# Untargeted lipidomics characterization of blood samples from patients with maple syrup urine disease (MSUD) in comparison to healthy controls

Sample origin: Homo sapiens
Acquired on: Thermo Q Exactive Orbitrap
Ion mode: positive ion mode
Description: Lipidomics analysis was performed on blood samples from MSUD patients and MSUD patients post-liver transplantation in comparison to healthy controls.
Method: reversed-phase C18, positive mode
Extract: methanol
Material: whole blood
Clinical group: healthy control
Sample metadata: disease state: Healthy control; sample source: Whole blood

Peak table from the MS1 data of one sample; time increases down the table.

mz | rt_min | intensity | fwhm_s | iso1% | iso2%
832.532 | 2.10 | 2.6e5 | 9 | 44 | 22
842.553 | 2.10 | 1.0e5 | 17 | - | -
866.515 | 2.10 | 6.7e4 | 14 | 66 | -
480.426 | 2.10 | 6.3e4 | 8 | - | -
306.277 | 2.10 | 4.6e4 | 5 | - | -
229.144 | 2.10 | 4.0e4 | 71 | - | -
784.511 | 2.10 | 2.9e4 | 8 | - | -
295.152 | 2.10 | 2.6e4 | 5 | - | -
293.196 | 2.10 | 2.4e4 | 17 | - | -
331.002 | 2.10 | 2.4e4 | 9 | - | -
786.491 | 2.12 | 1.2e5 | 17 | - | -
340.394 | 2.12 | 1.2e5 | 8 | - | -
808.511 | 2.12 | 5.7e4 | 12 | 60 | -
155.107 | 2.12 | 2.0e4 | 13 | - | -
770.496 | 2.14 | 2.5e5 | 9 | 54 | -
409.183 | 2.14 | 1.7e5 | 8 | - | -
870.549 | 2.14 | 1.3e5 | 12 | 51 | -
874.627 | 2.14 | 1.3e5 | 8 | 63 | -
377.269 | 2.14 | 7.8e4 | 8 | - | -
467.237 | 2.14 | 6.3e4 | 5 | - | -
854.523 | 2.14 | 6.2e4 | 5 | - | -
436.400 | 2.14 | 4.6e4 | 9 | - | -
841.541 | 2.14 | 3.6e4 | 20 | - | -
839.523 | 2.14 | 2.5e4 | 14 | - | -
838.557 | 2.17 | 3.0e5 | 10 | 49 | -
385.347 | 2.17 | 2.2e5 | 5 | - | -
796.512 | 2.17 | 2.0e5 | 17 | 48 | -
628.195 | 2.17 | 1.9e5 | 4 | - | -
1016.511 | 2.17 | 1.8e5 | 5 | - | -
687.460 | 2.17 | 9.0e4 | 7 | - | -
882.583 | 2.17 | 6.3e4 | 9 | - | -
880.568 | 2.17 | 5.3e4 | 12 | - | -
511.397 | 2.17 | 5.0e4 | 5 | - | -
846.587 | 2.17 | 4.6e4 | 16 | - | -
732.481 | 2.17 | 4.0e4 | 12 | - | -
290.160 | 2.17 | 3.4e4 | 5 | - | -
1051.777 | 2.17 | 3.3e4 | 8 | - | -
182.190 | 2.17 | 3.0e4 | 51 | - | -
256.176 | 2.17 | 2.9e4 | 73 | - | -
290.269 | 2.17 | 2.6e4 | 8 | - | -
